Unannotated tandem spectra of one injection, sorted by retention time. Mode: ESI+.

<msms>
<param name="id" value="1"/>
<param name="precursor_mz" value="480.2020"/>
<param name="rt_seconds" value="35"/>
<mz>166.083 120.076 167.084 337.100 121.078 309.061 264.059</mz>
<intensity>1.000 0.255 0.143 0.064 0.057 0.035 0.031</intensity>
</msms>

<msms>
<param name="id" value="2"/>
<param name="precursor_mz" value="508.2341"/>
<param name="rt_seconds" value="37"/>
<mz>166.085 120.075 337.112 167.087 365.132 338.109 166.111 350.778 176.104 131.040 127.039 168.032 398.931 226.073 347.010 362.976 423.093 243.082 308.940 461.183 178.081 195.108 191.027 413.014 469.063 203.057 319.041 347.842 505.044 441.816</mz>
<intensity>1.000 0.353 0.348 0.307 0.171 0.114 0.106 0.103 0.092 0.090 0.087 0.084 0.082 0.079 0.076 0.073 0.065 0.062 0.060 0.060 0.057 0.057 0.054 0.054 0.054 0.052 0.052 0.049 0.046 0.043</intensity>
</msms>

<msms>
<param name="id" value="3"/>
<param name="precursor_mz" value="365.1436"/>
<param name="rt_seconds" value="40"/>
<mz>166.088 233.080 316.991 272.988 319.174 167.072 252.952 276.033 279.993 308.968 185.079 162.087 225.965 286.028 363.109 167.093 363.072 257.070 326.000</mz>
<intensity>1.000 0.815 0.685 0.518 0.481 0.444 0.444 0.444 0.426 0.426 0.407 0.389 0.389 0.389 0.389 0.370 0.315 0.296 0.296</intensity>
</msms>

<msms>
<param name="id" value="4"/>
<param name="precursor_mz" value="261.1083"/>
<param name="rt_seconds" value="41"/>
<mz>261.108 130.048 142.045 213.965 207.021 133.003 241.060 204.993 214.145 141.050 160.041 215.023 223.022 123.073 223.059 224.055 192.983 210.099</mz>
<intensity>1.000 0.129 0.129 0.120 0.110 0.107 0.098 0.085 0.082 0.073 0.073 0.073 0.063 0.060 0.057 0.057 0.054 0.050</intensity>
</msms>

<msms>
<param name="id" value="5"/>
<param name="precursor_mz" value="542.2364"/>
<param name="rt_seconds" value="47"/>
<mz>337.104 338.107 228.119 339.108</mz>
<intensity>1.000 0.224 0.165 0.055</intensity>
</msms>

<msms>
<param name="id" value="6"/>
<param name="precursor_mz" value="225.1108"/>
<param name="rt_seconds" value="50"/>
<mz>225.111 188.124 160.024 216.106 141.052 76.067 170.117 178.036 142.021 174.024 183.085 156.033 208.066 177.002 187.024 215.133 105.031 170.042 178.087 86.055 166.988 209.157 148.077 204.089 95.080 167.100 208.094 179.042 175.025</mz>
<intensity>1.000 0.119 0.047 0.039 0.032 0.029 0.028 0.027 0.024 0.023 0.023 0.021 0.021 0.020 0.020 0.020 0.019 0.019 0.019 0.018 0.017 0.016 0.015 0.015 0.015 0.015 0.015 0.013 0.012</intensity>
</msms>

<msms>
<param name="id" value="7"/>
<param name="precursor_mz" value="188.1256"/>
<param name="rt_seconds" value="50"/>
<mz>188.126 170.114 143.111 102.049 177.052 160.095 172.047 105.938 181.956 137.021 141.071 181.941 128.947 141.952</mz>
<intensity>1.000 0.150 0.114 0.107 0.068 0.055 0.052 0.050 0.044 0.041 0.037 0.037 0.033 0.026</intensity>
</msms>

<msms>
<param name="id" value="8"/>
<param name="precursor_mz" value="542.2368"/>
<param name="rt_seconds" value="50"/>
<mz>337.104 338.107 228.118</mz>
<intensity>1.000 0.189 0.161</intensity>
</msms>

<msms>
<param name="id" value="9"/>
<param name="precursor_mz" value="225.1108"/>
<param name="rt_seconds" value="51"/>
<mz>225.110 188.127 178.037 206.136 160.026 76.068 142.013 174.076 177.089 157.994 187.023 179.030 207.094 132.051 165.049 141.953 155.030 216.104 206.023 102.048 154.936 185.923 215.079 167.060 170.113 190.129 185.080 191.026 194.089 214.069 149.090 168.060 207.140</mz>
<intensity>1.000 0.130 0.059 0.056 0.045 0.040 0.033 0.029 0.024 0.022 0.022 0.020 0.019 0.018 0.018 0.017 0.017 0.017 0.016 0.015 0.015 0.014 0.014 0.014 0.014 0.014 0.013 0.013 0.013 0.013 0.012 0.012 0.011</intensity>
</msms>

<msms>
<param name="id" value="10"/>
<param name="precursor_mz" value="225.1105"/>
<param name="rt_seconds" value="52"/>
<mz>225.110 188.126 178.037 142.011 174.079 205.040 76.070 189.132 160.026 216.102 114.953 214.074 182.069 139.121 149.091 169.085 141.016 196.057 223.105 177.086 185.145 161.030 132.030 141.958 173.792 161.046 169.015 172.023 179.221 182.143 175.141 163.028 206.132</mz>
<intensity>1.000 0.084 0.035 0.031 0.030 0.029 0.027 0.027 0.025 0.023 0.018 0.018 0.017 0.016 0.016 0.016 0.016 0.015 0.015 0.014 0.014 0.013 0.013 0.012 0.012 0.012 0.012 0.012 0.012 0.012 0.011 0.011 0.010</intensity>
</msms>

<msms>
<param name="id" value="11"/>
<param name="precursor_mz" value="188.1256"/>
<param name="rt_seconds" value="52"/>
<mz>188.126 143.116 170.117 171.114 132.102 86.090 123.075 84.038 76.069 168.052 132.070 102.049 86.053 163.938</mz>
<intensity>1.000 0.191 0.116 0.081 0.071 0.062 0.060 0.058 0.056 0.050 0.048 0.044 0.039 0.039</intensity>
</msms>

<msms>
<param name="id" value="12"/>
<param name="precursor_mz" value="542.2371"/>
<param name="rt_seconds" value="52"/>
<mz>337.104 338.108 228.119 339.109</mz>
<intensity>1.000 0.239 0.155 0.043</intensity>
</msms>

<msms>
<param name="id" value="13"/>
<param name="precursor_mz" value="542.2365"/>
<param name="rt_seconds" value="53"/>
<mz>337.104 338.108 228.119</mz>
<intensity>1.000 0.232 0.134</intensity>
</msms>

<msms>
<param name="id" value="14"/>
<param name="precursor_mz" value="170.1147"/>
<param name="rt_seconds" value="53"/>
<mz>170.115 130.996 113.958 141.052 160.053 126.036 153.098 142.037 120.040 130.005 151.042 155.018 167.964 139.035 148.017 125.058</mz>
<intensity>1.000 0.141 0.101 0.096 0.093 0.088 0.083 0.081 0.076 0.068 0.068 0.058 0.058 0.055 0.048 0.040</intensity>
</msms>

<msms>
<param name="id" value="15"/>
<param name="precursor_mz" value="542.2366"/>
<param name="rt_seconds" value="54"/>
<mz>337.104 338.108 228.120 339.111</mz>
<intensity>1.000 0.210 0.133 0.033</intensity>
</msms>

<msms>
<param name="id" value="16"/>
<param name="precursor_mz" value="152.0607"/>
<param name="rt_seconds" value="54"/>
<mz>124.001 140.039 150.061 133.001</mz>
<intensity>1.000 0.757 0.649 0.514</intensity>
</msms>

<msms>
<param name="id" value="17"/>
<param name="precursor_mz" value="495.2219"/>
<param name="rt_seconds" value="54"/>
<mz>449.217 290.089 374.149 244.086 450.220 262.095 308.100 495.216 392.157 292.098 365.135 228.111 337.111 302.072 338.125 447.133 264.099 347.152 214.069 327.676 396.135 205.100 263.104 329.135 245.086 359.097 76.068 127.043 151.039 188.125 226.066 416.024 335.102 344.150 242.071 287.026</mz>
<intensity>1.000 0.521 0.439 0.259 0.233 0.179 0.171 0.165 0.160 0.126 0.123 0.108 0.098 0.089 0.078 0.075 0.071 0.071 0.066 0.064 0.064 0.060 0.059 0.059 0.057 0.053 0.050 0.048 0.048 0.048 0.048 0.048 0.044 0.044 0.043 0.043</intensity>
</msms>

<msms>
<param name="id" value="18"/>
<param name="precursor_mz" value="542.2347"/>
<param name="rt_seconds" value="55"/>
<mz>337.104 338.107 228.118 339.108 342.057</mz>
<intensity>1.000 0.288 0.136 0.038 0.030</intensity>
</msms>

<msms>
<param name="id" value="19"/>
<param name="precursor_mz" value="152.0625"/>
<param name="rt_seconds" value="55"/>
<mz>152.063 142.036 150.060 110.009 135.096 139.890 141.054</mz>
<intensity>1.000 0.694 0.592 0.571 0.367 0.326 0.326</intensity>
</msms>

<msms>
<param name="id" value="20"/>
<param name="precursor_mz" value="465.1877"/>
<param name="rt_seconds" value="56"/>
<mz>261.108 228.118 465.189 260.056 390.118 463.234 335.122 334.119 206.124 463.191 333.133 379.133 230.045 261.051 334.088 225.112 262.104 243.138 413.997 316.098 223.114 189.126 214.080 262.127 199.073 248.129 428.154 260.150 287.065 375.117 327.675 388.132 201.042 317.103 183.990 328.181</mz>
<intensity>1.000 0.536 0.534 0.271 0.260 0.257 0.218 0.201 0.184 0.159 0.142 0.120 0.117 0.106 0.103 0.101 0.101 0.098 0.098 0.092 0.089 0.084 0.081 0.081 0.078 0.078 0.078 0.075 0.075 0.075 0.073 0.070 0.067 0.067 0.064 0.064</intensity>
</msms>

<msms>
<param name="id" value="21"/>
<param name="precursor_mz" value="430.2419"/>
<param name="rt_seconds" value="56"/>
<mz>228.119 225.111 327.678 229.122 328.179</mz>
<intensity>1.000 0.289 0.157 0.042 0.034</intensity>
</msms>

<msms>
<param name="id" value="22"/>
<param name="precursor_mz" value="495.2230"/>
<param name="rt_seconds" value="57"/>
<mz>449.214 290.088 262.094 374.151 450.225 244.082 365.133 225.109 392.155 495.221 308.103 206.135 214.073 319.111 228.117 302.073 291.084 142.016 319.152 160.025 293.069 375.145 245.104 263.104 272.102 289.106 335.098 347.155 357.065 245.083 288.795 280.115 298.074 312.097 366.295 465.189</mz>
<intensity>1.000 0.546 0.314 0.307 0.206 0.172 0.149 0.131 0.113 0.111 0.108 0.090 0.084 0.084 0.083 0.083 0.068 0.065 0.065 0.061 0.061 0.061 0.059 0.059 0.059 0.057 0.057 0.057 0.054 0.052 0.050 0.048 0.048 0.048 0.048 0.048</intensity>
</msms>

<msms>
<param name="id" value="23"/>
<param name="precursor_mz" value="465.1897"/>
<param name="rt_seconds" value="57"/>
<mz>465.194 261.110 205.068 463.238 390.115 335.126 204.059 243.134 260.062 334.107 228.113 206.132 260.043 398.188 203.054 391.116 261.058 262.113 327.668 182.000 150.086 185.998 233.074 257.097 360.688 244.023 259.147 292.056 447.181 318.114 389.112 385.116 446.176 149.076 228.030 258.060</mz>
<intensity>1.000 0.570 0.256 0.252 0.242 0.235 0.184 0.184 0.174 0.171 0.143 0.136 0.136 0.136 0.126 0.123 0.113 0.113 0.106 0.102 0.096 0.096 0.096 0.096 0.096 0.089 0.089 0.089 0.085 0.082 0.082 0.078 0.078 0.075 0.075 0.075</intensity>
</msms>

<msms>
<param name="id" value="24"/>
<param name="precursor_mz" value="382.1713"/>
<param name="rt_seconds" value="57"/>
<mz>225.112 280.101 262.095 290.076 380.210 279.154 253.114 196.065 251.086 324.109 183.111 188.124 198.055 206.044 327.052 142.019 285.053 348.112 267.056 281.082 330.104 365.828 294.051 364.151 276.059 380.118 114.098 221.008 228.053 290.138</mz>
<intensity>1.000 0.532 0.390 0.291 0.277 0.220 0.206 0.199 0.177 0.170 0.163 0.163 0.163 0.163 0.156 0.149 0.149 0.149 0.142 0.142 0.135 0.135 0.128 0.128 0.121 0.121 0.113 0.113 0.113 0.113</intensity>
</msms>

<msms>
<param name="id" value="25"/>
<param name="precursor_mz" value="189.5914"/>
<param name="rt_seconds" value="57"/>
<mz>114.040 76.072 132.062 188.087 93.065 103.052 173.091 166.978 171.014 131.065 136.026 143.119 153.087 120.078 170.115 130.999 167.978</mz>
<intensity>1.000 0.915 0.915 0.857 0.828 0.800 0.800 0.743 0.743 0.686 0.686 0.686 0.657 0.629 0.629 0.600 0.457</intensity>
</msms>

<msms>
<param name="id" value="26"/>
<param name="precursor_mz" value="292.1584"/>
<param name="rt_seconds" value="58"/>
<mz>225.112 157.079 226.114 214.074 188.127 290.096 224.960 158.090 141.968 280.107 132.072 204.144 275.135 179.062 225.186 161.974 232.078 244.085 246.128 160.025 150.126 245.090 252.046</mz>
<intensity>1.000 0.257 0.167 0.135 0.124 0.084 0.078 0.064 0.056 0.054 0.052 0.052 0.052 0.046 0.046 0.044 0.040 0.040 0.038 0.036 0.034 0.034 0.032</intensity>
</msms>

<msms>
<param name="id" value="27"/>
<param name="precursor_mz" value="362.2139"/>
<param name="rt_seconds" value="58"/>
<mz>228.119 157.081 229.123 163.071 158.077</mz>
<intensity>1.000 0.220 0.101 0.060 0.033</intensity>
</msms>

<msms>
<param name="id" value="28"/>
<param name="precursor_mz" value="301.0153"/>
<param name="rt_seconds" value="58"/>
<mz>221.057 223.056 186.089 222.060 157.079 185.076 187.076 221.005 235.034 160.018 213.042 299.141 219.038 145.078</mz>
<intensity>1.000 0.203 0.200 0.200 0.076 0.056 0.053 0.035 0.034 0.033 0.033 0.033 0.031 0.030</intensity>
</msms>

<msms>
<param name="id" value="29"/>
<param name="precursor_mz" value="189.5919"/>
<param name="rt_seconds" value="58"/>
<mz>170.115 147.027 168.070 85.039 102.048 114.037 76.069 113.050 165.005 162.108 171.114</mz>
<intensity>1.000 0.895 0.789 0.763 0.763 0.658 0.631 0.631 0.579 0.553 0.447</intensity>
</msms>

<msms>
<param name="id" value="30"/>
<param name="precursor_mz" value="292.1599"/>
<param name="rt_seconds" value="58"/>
<mz>225.113 157.080 262.094 179.067 142.014 226.113 210.128 86.052 224.233 260.833 265.054 245.005 130.974 163.066 224.780 266.977 281.114 158.083 260.167 205.035 245.091 290.081 161.051 212.057 284.060 226.186</mz>
<intensity>1.000 0.281 0.248 0.131 0.067 0.065 0.059 0.051 0.046 0.046 0.046 0.044 0.042 0.042 0.042 0.042 0.042 0.040 0.040 0.038 0.038 0.038 0.036 0.036 0.036 0.032</intensity>
</msms>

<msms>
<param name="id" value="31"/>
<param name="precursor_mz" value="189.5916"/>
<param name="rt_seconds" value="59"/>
<mz>147.064 128.933 138.059 180.023 99.044 187.999 132.058 167.025 173.045 171.102 97.083 115.033 141.052 143.031</mz>
<intensity>1.000 0.909 0.909 0.879 0.849 0.849 0.758 0.758 0.727 0.637 0.606 0.606 0.606 0.606</intensity>
</msms>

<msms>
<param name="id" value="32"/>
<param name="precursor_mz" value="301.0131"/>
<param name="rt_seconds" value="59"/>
<mz>221.057 223.058 157.080 186.089 222.053 185.080 299.181 169.061 187.103</mz>
<intensity>1.000 0.134 0.132 0.114 0.076 0.066 0.038 0.036 0.033</intensity>
</msms>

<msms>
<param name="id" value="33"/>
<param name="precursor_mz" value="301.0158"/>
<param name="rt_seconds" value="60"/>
<mz>221.055 186.089 222.065 157.082 223.056 301.016 185.080 204.029 158.082 187.097 219.049 244.093 137.053 186.116 281.122 220.046 252.249</mz>
<intensity>1.000 0.333 0.186 0.173 0.173 0.122 0.114 0.092 0.048 0.043 0.039 0.037 0.033 0.033 0.033 0.031 0.031</intensity>
</msms>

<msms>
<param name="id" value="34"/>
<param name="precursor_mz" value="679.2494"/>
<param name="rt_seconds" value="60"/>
<mz>365.132 337.107 366.142 338.105 284.872 365.207 228.112 221.056 320.969 477.209 582.154 339.130 370.047 413.473 588.001 157.076 504.886 522.920 542.137 642.864 662.280 499.042 500.504 362.125 367.133 477.165 483.993 406.081 464.830 483.966 544.069 578.909</mz>
<intensity>1.000 0.867 0.315 0.211 0.114 0.110 0.091 0.088 0.088 0.088 0.084 0.078 0.078 0.078 0.075 0.062 0.062 0.062 0.062 0.062 0.062 0.058 0.058 0.055 0.055 0.055 0.055 0.052 0.052 0.052 0.052 0.052</intensity>
</msms>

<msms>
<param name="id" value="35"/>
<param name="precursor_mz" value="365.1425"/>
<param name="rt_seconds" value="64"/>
<mz>233.079 355.963 206.132 270.997 336.834 189.000 363.099 229.120 293.032 289.030 320.158 216.064 234.074 265.082 342.178 283.022 261.118 294.323</mz>
<intensity>1.000 0.233 0.226 0.226 0.219 0.205 0.199 0.192 0.171 0.164 0.144 0.137 0.137 0.137 0.137 0.130 0.116 0.116</intensity>
</msms>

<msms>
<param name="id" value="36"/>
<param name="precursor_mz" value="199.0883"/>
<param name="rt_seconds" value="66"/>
<mz>199.091 132.038 191.060 99.035 128.949 157.993 181.079 177.987 95.042 174.968 156.063 192.983 176.014 155.064 177.948 176.967</mz>
<intensity>1.000 0.133 0.103 0.100 0.100 0.100 0.096 0.093 0.086 0.086 0.080 0.076 0.073 0.070 0.070 0.053</intensity>
</msms>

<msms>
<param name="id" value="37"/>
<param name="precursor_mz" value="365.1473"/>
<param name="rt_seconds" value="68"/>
<mz>233.078 184.091 250.064 337.165 235.083 181.072 161.078 207.049 152.039 268.995 273.012 345.104 130.112 243.106 268.062 166.083 257.980 302.930 181.044 348.406 272.988</mz>
<intensity>1.000 0.246 0.225 0.217 0.210 0.188 0.167 0.167 0.159 0.145 0.145 0.145 0.138 0.138 0.138 0.130 0.130 0.130 0.123 0.123 0.116</intensity>
</msms>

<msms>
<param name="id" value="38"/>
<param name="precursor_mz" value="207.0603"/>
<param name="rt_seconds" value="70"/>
<mz>207.061 76.072 205.077 178.999 105.041 184.980 86.949 95.079 77.078 103.071 110.033 186.958 86.052 188.125 170.115 189.107 191.079 102.046</mz>
<intensity>1.000 0.156 0.101 0.095 0.083 0.083 0.080 0.080 0.070 0.070 0.070 0.070 0.067 0.064 0.061 0.061 0.055 0.052</intensity>
</msms>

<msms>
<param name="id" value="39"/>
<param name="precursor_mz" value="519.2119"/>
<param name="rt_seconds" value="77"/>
<mz>205.096 188.070 337.103 206.103 338.101 349.010 227.085 157.084 365.138 455.299 179.071 399.921 302.133 438.011 425.101 391.070 425.064 383.109 427.053 208.083 249.055 308.984 377.036 389.067 163.071 357.082 484.884 195.062 393.034 430.902 477.529 189.064 388.150 335.083 396.079</mz>
<intensity>1.000 0.638 0.556 0.284 0.102 0.082 0.080 0.073 0.073 0.071 0.067 0.064 0.062 0.062 0.060 0.058 0.058 0.056 0.056 0.051 0.051 0.051 0.051 0.051 0.049 0.049 0.049 0.047 0.044 0.044 0.044 0.042 0.038 0.036 0.036</intensity>
</msms>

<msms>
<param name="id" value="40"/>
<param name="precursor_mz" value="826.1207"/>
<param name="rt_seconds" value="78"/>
<mz>622.032 205.097 623.036 188.063 200.121 622.268 418.050 550.569 620.485 206.076 225.113 597.013 618.910 587.450 515.934 577.925 306.108 315.166 299.120 658.681 595.077 684.405 611.736 737.915 147.065 391.957 414.785 569.009 640.932 689.414</mz>
<intensity>1.000 0.435 0.203 0.084 0.081 0.069 0.055 0.055 0.055 0.050 0.050 0.050 0.050 0.044 0.040 0.040 0.039 0.039 0.037 0.037 0.035 0.035 0.034 0.034 0.032 0.032 0.032 0.032 0.030 0.030</intensity>
</msms>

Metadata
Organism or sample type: Homo sapiens
MS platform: maXis
Material: skin
Clinical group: healthy
Title: DrugMetabolism
MassIVE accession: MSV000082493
